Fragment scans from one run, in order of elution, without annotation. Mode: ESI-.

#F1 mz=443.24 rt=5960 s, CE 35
337.05 337
353.40 240
355.15 199
382.47 157
387.36 999
388.38 391
389.26 165
399.40 302
415.59 174
425.17 532

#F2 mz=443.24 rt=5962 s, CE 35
195.41 126
283.10 150
353.39 299
383.07 124
387.48 999
388.55 433
389.36 267
407.34 378
424.70 323
425.53 292

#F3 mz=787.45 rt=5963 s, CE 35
454.21 55
455.40 144
456.26 999
457.24 443
699.58 58
748.56 66
749.66 103
750.84 51
751.62 106
768.78 37

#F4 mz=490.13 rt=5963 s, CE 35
446.41 39
452.29 37
454.19 999
455.11 55
461.73 38
471.43 92
475.44 20

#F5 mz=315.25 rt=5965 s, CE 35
221.24 27
253.27 999
255.15 29
271.03 47
297.22 750
298.34 21

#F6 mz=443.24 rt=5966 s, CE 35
277.31 141
335.47 144
352.85 152
387.44 999
388.32 267
389.40 298
399.36 439
415.49 275
424.51 164
425.39 253

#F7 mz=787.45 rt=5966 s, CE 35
441.43 48
454.31 153
455.46 344
456.30 999
457.30 364
660.84 32
749.43 65
750.49 72
751.39 131
769.70 46

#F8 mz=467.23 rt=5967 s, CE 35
449.35 999
450.42 238
451.44 32

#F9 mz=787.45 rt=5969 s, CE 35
454.29 99
455.24 90
456.22 999
457.20 360
700.03 22
733.51 24
748.22 34
749.47 103
750.66 94
751.55 44

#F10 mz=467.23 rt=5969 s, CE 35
423.39 26
449.27 999
450.33 331
451.40 45

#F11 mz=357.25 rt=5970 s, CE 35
185.05 31
263.32 94
294.76 24
299.47 35
313.27 25
320.81 32
323.25 23
325.23 23
339.28 999
341.35 143

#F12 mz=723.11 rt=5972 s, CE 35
209.10 307
225.04 527
299.10 790
357.10 312
373.04 999
593.14 555
662.82 383
679.49 592
687.48 976
704.52 299

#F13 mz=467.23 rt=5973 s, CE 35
212.97 23
423.27 26
449.32 999
450.30 274
451.46 29

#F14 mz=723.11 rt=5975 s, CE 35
223.23 195
225.09 277
299.05 666
313.01 133
317.25 121
356.99 233
373.05 999
633.26 170
677.33 330
685.20 135

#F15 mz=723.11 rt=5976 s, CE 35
225.23 678
297.28 361
298.51 687
299.57 605
301.06 329
357.13 391
373.14 999
374.60 297
593.06 288
670.48 448

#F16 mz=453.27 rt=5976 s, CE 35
200.95 37
407.32 999
409.03 21
435.18 78

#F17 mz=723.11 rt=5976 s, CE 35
223.13 321
297.33 863
299.03 783
300.00 519
315.23 209
357.02 249
373.19 999
387.41 390
395.62 175
705.85 448

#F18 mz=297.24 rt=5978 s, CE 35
183.00 253
184.04 42
225.22 130
237.22 21
253.25 999
279.23 443

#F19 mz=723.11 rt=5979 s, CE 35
223.00 301
225.00 999
297.20 241
299.10 847
356.98 979
373.18 919
446.95 411
677.32 231
704.60 232
705.36 197

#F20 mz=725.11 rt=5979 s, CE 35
225.15 358
239.05 248
297.27 219
299.07 291
301.16 377
357.16 519
373.01 999
472.17 222
665.29 178
678.42 197

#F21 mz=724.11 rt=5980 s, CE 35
225.10 437
253.24 404
299.17 993
299.91 446
357.11 999
358.08 735
373.09 914
374.02 914
446.85 642
706.84 541

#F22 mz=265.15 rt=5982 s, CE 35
96.87 999
203.12 21
247.08 36

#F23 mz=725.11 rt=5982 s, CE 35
225.06 613
253.42 335
297.30 286
299.13 680
357.06 511
373.20 999
374.12 398
446.88 319
698.77 292
707.15 356

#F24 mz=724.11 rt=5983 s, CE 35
223.09 389
225.24 323
297.24 471
299.04 999
357.03 732
358.08 475
373.11 451
374.03 377
446.89 488
706.81 363

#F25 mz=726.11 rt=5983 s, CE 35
224.99 800
297.27 565
298.80 836
317.08 826
357.28 649
358.07 566
373.24 708
374.31 999
375.25 983
708.45 713

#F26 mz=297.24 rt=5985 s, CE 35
183.00 236
184.08 26
225.29 127
237.31 35
253.24 999
261.86 24
279.22 496

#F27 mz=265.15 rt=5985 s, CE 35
96.82 999
221.23 20
237.09 32
246.99 53
265.14 28

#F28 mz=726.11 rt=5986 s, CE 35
297.35 485
298.61 486
301.18 581
373.12 999
447.08 534
449.27 709
680.71 968
689.54 542
707.23 631
707.91 867

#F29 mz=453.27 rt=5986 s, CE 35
200.93 43
407.37 999
435.12 74

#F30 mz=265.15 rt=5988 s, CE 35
96.79 999
223.24 21
246.99 44

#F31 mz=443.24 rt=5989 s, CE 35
277.16 176
353.48 171
355.39 147
387.37 828
388.48 250
389.52 424
398.25 167
399.22 285
407.50 240
425.23 999

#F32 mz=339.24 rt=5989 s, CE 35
170.06 42
183.00 619
197.08 100
271.29 43
275.26 75
295.28 73
311.29 43
321.25 999
323.16 54
339.35 46

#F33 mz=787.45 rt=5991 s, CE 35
441.21 43
442.25 21
454.24 68
455.17 141
456.25 999
457.23 445
748.57 66
749.51 82
750.52 111
751.57 80

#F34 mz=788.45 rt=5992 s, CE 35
455.43 175
456.24 999
457.29 954
458.19 910
701.65 35
749.57 105
750.58 180
751.48 187
752.50 134
766.09 45

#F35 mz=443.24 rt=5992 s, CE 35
253.28 257
353.33 434
375.02 262
387.29 999
388.41 600
389.40 589
397.23 192
407.42 608
413.38 188
425.37 562

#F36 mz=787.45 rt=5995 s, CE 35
441.24 31
454.15 83
455.41 145
456.22 999
457.24 368
733.40 23
748.86 56
749.60 97
750.57 75
751.53 68

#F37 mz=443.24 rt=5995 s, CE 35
353.28 433
354.83 210
385.36 112
387.28 999
388.18 258
389.30 274
398.87 247
407.19 312
424.48 191
425.30 493

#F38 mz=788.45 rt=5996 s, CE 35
455.19 64
456.21 733
457.22 999
458.23 739
701.22 86
741.82 70
749.62 53
750.42 240
751.59 197
752.58 57

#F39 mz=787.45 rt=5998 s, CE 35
441.27 28
454.35 96
456.14 999
457.23 370
748.50 46
749.66 62
750.57 86
751.63 59

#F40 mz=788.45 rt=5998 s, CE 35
442.29 64
455.34 172
456.22 999
457.24 993
458.30 765
701.35 73
742.28 74
749.67 100
750.61 228
751.66 103

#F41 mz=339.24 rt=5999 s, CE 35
183.04 610
184.04 52
197.13 47
271.28 92
275.56 52
277.15 34
295.21 111
321.21 999
323.36 85
339.42 34

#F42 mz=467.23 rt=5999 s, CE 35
449.31 999
450.37 312
451.38 26

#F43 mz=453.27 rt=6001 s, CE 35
200.91 49
407.32 999
409.37 25
417.14 35
435.08 83

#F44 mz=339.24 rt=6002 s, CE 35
170.02 58
183.01 519
184.04 64
197.01 44
271.36 51
281.28 37
295.23 95
321.33 999
323.31 108
339.33 46

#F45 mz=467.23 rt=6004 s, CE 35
449.29 999
450.32 261
451.36 30
452.33 22

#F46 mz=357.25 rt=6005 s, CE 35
173.06 24
263.40 22
297.35 46
299.34 31
313.15 28
339.26 999
341.37 171

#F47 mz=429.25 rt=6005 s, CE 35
281.39 336
325.24 354
339.33 855
341.23 999
357.46 349
371.43 235
383.24 237
410.69 506
411.38 656
413.32 274

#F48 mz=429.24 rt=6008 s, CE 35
321.20 199
339.31 863
341.29 999
343.32 159
357.33 187
369.46 175
370.92 186
385.06 204
393.38 231
411.37 660

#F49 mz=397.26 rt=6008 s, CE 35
325.38 868
335.24 293
339.25 614
343.33 930
351.00 306
351.63 918
353.13 428
353.74 113
379.24 999
380.07 132

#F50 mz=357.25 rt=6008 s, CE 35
263.39 28
297.30 34
299.27 47
313.34 25
323.34 22
339.35 999
341.24 204

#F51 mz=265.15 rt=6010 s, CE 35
96.84 999
197.21 34
221.09 57
237.33 48
247.15 77
265.19 32

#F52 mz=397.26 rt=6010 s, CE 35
312.49 117
325.38 733
335.36 254
339.23 502
343.34 999
351.41 428
353.22 194
361.12 136
379.27 432
380.13 136

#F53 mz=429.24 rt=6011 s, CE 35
263.18 69
339.34 999
341.37 656
343.25 173
357.41 274
369.30 63
385.34 135
393.27 211
411.11 440
414.23 79

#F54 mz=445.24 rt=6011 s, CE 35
337.15 286
339.38 465
353.29 537
381.10 317
387.41 215
388.44 999
390.46 253
401.40 546
426.41 319
427.28 304

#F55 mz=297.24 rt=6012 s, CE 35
182.96 174
225.25 86
237.20 23
253.26 999
279.25 351

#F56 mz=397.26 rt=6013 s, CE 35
291.12 117
325.39 584
335.44 175
339.29 376
343.29 999
351.48 484
353.36 206
355.28 122
361.17 89
379.36 388

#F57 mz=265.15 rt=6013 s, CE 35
96.89 999
197.38 29
221.04 40
236.53 21
237.35 54
247.15 69

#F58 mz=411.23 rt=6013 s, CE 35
281.20 233
339.37 999
349.31 169
357.31 493
367.19 382
375.17 108
390.45 133
391.45 105
392.54 470
393.46 525

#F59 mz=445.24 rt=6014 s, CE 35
353.30 793
355.08 403
381.06 999
387.56 297
388.49 634
389.45 524
391.22 277
401.31 542
409.45 316
427.25 547

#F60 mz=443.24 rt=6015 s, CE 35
337.25 261
353.38 794
355.31 240
387.50 999
388.68 201
389.50 277
399.48 202
406.83 129
407.49 269
425.08 418

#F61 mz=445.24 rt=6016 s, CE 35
251.05 340
353.40 999
355.31 582
381.14 991
388.31 520
389.28 602
390.34 394
401.17 677
407.31 336
427.33 662

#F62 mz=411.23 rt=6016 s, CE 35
281.33 155
339.32 999
349.42 60
357.36 339
367.26 219
375.31 61
390.36 89
392.53 382
393.35 260
395.23 57

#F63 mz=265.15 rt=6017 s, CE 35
96.88 999
197.07 29
209.31 29
221.10 73
237.10 30
247.00 60

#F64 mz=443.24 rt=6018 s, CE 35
277.26 101
353.33 606
383.28 139
387.34 999
389.40 175
397.22 115
399.38 109
407.38 352
424.36 151
425.33 335

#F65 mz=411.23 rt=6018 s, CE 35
281.15 68
339.32 999
349.43 102
351.04 75
353.42 79
357.31 304
367.25 299
391.25 70
392.51 452
393.41 518

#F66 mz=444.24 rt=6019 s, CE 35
353.37 169
354.36 275
387.38 999
388.47 385
389.42 250
390.36 200
399.22 243
408.19 211
415.19 137
425.51 226

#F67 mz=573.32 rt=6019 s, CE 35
519.46 999
529.19 24
534.94 22
537.42 44
555.21 48

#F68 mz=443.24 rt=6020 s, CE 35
335.44 320
337.30 227
339.33 277
353.35 882
355.33 171
387.35 999
389.39 228
399.43 307
407.40 405
425.23 312

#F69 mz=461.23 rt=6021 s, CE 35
335.32 239
337.15 294
339.28 206
416.45 240
417.33 871
442.17 190
443.22 999
444.45 289
445.43 542
446.32 329

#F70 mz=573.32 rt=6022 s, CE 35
518.94 70
519.54 999
534.96 22
537.26 32
555.49 40

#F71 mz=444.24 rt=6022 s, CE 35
340.25 120
354.34 196
372.37 68
383.35 109
387.47 999
388.34 129
390.44 120
407.39 158
425.56 216
426.41 347

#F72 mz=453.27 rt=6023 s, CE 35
407.34 999
435.11 53

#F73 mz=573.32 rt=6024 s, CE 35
519.53 999
537.26 28

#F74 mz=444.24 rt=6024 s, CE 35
335.27 181
353.33 165
354.35 211
387.55 999
388.54 411
389.25 243
398.34 161
407.42 210
425.28 337
426.31 273

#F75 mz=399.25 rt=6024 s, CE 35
325.38 626
327.43 225
337.14 192
339.12 221
343.40 999
345.30 321
352.50 221
355.34 379
363.21 377
381.25 905

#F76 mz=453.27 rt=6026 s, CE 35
407.34 999
435.13 54

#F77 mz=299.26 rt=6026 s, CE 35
227.25 126
237.04 61
241.07 50
253.24 598
254.24 717
255.34 494
263.16 217
280.44 289
281.37 999
283.16 92

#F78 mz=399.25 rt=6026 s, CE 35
325.46 350
327.37 253
337.25 621
339.51 648
343.42 999
353.58 252
355.33 793
363.11 349
371.27 216
381.30 907

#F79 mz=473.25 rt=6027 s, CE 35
152.84 261
255.19 214
327.50 229
385.26 197
403.30 514
421.11 431
433.29 207
457.10 999
458.32 230
459.29 190

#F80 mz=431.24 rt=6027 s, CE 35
168.95 208
281.16 301
283.16 257
339.32 673
341.26 613
343.39 195
357.42 240
394.84 148
413.31 999
415.39 200

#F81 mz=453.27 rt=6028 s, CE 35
407.34 999
435.33 44

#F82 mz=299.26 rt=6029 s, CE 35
185.03 50
227.23 115
253.23 635
254.27 519
255.36 381
263.29 138
279.20 39
280.27 192
281.38 999
283.23 104

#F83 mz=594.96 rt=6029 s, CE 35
531.13 999
540.83 20
541.53 21
577.53 50

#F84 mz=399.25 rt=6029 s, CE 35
297.39 170
325.45 728
327.45 211
339.24 583
343.35 999
345.30 370
352.45 228
355.25 291
363.31 306
381.32 687

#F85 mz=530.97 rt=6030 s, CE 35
219.02 154
269.09 246
281.02 999
331.10 283
380.96 253
477.38 159
494.52 342
495.49 249
512.29 385
513.47 256

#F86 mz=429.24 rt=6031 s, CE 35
263.24 121
325.36 217
339.37 792
341.30 999
355.23 127
357.40 127
369.10 118
385.32 102
410.46 127
411.36 254

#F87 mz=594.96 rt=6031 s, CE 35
531.05 999
541.29 31
577.56 28

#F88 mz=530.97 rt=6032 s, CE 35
168.99 159
269.08 247
281.01 999
331.12 505
381.20 223
477.39 276
494.37 559
495.24 188
496.21 464
513.33 473

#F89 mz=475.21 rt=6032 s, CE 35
152.90 281
275.41 204
401.34 168
403.41 589
407.43 168
420.68 138
430.49 349
431.29 606
457.13 999
459.26 440

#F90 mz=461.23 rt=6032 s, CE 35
337.23 649
398.26 400
399.27 327
415.44 380
416.55 580
417.46 334
425.32 714
443.36 999
444.41 670
445.54 954

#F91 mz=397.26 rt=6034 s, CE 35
325.31 662
329.23 66
335.38 82
337.21 66
339.32 254
343.37 999
351.37 262
353.15 95
361.22 54
379.28 355

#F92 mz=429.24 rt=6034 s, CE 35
339.30 800
341.34 999
343.22 154
357.25 155
384.91 123
387.22 87
393.22 126
410.64 161
411.38 247
412.12 90

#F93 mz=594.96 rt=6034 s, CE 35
531.04 999

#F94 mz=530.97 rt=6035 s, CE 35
268.98 303
281.06 975
331.13 999
381.05 320
463.38 219
477.42 246
494.44 436
496.33 353
512.32 350
513.26 558

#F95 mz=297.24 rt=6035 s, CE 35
183.02 123
184.06 30
225.23 29
253.30 999
279.28 336

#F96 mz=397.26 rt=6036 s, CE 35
323.22 54
325.36 704
335.48 87
337.46 128
339.37 391
343.29 999
351.39 150
353.21 181
361.13 57
379.42 349

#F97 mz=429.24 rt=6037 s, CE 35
263.35 139
325.41 125
327.16 77
339.28 999
341.31 701
384.63 72
385.43 112
410.51 94
411.30 435
414.29 75

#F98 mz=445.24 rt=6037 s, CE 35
355.37 778
381.11 999
387.34 477
388.49 883
400.96 994
407.24 840
408.43 427
409.42 615
426.32 522
427.43 804

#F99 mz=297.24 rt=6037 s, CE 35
182.98 111
184.04 23
253.24 999
279.22 325

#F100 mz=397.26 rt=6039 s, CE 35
306.57 35
325.29 748
335.36 153
339.24 337
343.32 999
351.40 219
353.22 125
367.54 54
379.39 297
380.27 35

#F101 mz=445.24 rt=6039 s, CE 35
277.38 373
337.25 351
353.14 789
381.05 999
388.35 668
389.39 518
400.29 391
407.45 315
409.32 791
427.50 692

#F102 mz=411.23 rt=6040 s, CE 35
281.37 151
339.39 999
343.34 117
349.32 86
357.24 624
365.25 123
367.13 275
390.34 145
392.35 466
393.44 684

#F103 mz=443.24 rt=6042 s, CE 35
277.38 150
335.28 296
337.27 258
353.24 698
387.46 999
389.37 319
399.40 163
407.34 431
424.59 395
425.43 283

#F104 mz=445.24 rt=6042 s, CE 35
277.19 506
335.22 468
353.37 982
355.33 680
380.99 499
388.35 884
389.30 711
401.50 426
409.36 562
427.24 999

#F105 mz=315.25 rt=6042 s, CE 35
253.33 999
271.22 28
297.34 813

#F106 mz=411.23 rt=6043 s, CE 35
281.42 69
339.35 999
349.36 107
357.30 380
365.35 82
367.46 116
390.40 140
391.78 141
392.40 503
393.35 433

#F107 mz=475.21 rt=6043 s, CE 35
361.53 283
401.37 286
403.45 848
407.44 231
413.49 476
421.23 385
430.56 314
431.39 551
456.29 234
457.28 999

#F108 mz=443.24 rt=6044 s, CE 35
277.34 307
335.31 251
337.29 382
353.33 999
355.34 241
387.35 967
389.43 238
399.33 348
407.45 309
425.33 412

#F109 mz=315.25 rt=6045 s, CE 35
253.27 999
297.29 682

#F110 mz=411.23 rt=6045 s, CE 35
281.30 180
319.32 45
339.27 999
341.31 65
357.39 477
367.25 194
391.10 72
392.28 603
393.28 599
395.30 72

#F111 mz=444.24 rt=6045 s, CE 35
353.57 225
354.32 249
387.29 999
388.47 449
389.37 358
390.30 175
400.30 183
407.38 440
408.35 218
425.33 594

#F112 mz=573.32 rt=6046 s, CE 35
519.49 999
537.38 20

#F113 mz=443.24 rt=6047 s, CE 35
335.39 302
337.29 226
339.38 250
353.28 754
387.38 999
389.39 318
407.46 362
415.36 173
424.31 180
425.33 322

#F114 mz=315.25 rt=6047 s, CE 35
253.25 999
255.25 27
297.28 800

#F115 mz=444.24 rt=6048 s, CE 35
353.38 179
371.47 134
387.39 999
388.42 447
389.45 194
399.24 132
400.16 147
407.46 138
408.32 177
426.54 172

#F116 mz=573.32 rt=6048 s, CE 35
519.46 999
555.47 36

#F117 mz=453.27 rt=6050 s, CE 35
407.31 999
435.24 62

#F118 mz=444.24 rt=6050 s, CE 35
335.25 90
354.38 185
384.41 132
387.40 999
388.55 397
389.45 373
399.36 113
407.60 425
408.37 111
425.32 450

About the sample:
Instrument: LTQ-FT (Thermo Fisher Scientific)
Sample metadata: a blank or control run
Title: Untargeted metabolome analysis of foods using LC-MS (1)
Accession: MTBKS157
